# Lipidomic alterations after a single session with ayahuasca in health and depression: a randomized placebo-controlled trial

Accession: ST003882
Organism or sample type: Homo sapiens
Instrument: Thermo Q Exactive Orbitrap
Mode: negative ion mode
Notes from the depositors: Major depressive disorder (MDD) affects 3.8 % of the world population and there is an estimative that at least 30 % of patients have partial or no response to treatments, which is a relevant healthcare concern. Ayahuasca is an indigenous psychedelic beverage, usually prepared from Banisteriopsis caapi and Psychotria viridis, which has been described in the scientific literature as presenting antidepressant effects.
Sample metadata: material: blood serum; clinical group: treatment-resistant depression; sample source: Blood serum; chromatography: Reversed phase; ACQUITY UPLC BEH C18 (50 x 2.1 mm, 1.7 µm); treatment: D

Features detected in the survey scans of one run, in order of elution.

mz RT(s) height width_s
103.0401 827 8.2e4 4
213.0155 827 8.0e4 8
197.9630 827 1.8e5 7
147.9629 828 1.2e5 18
221.8003 828 9.9e4 11
260.8734 828 9.2e4 4
198.1134 828 7.9e4 10
364.9279 828 7.2e4 5
148.9701 829 1.7e5 9
197.0820 829 7.5e4 6
201.9969 830 8.3e4 4
285.2707 831 8.9e4 9
251.9811 831 7.2e4 4
396.9303 831 7.0e4 10
414.8871 831 7.0e4 7
125.9001 832 1.4e5 7
270.2522 835 7.2e4 12
494.8273 836 6.8e4 3
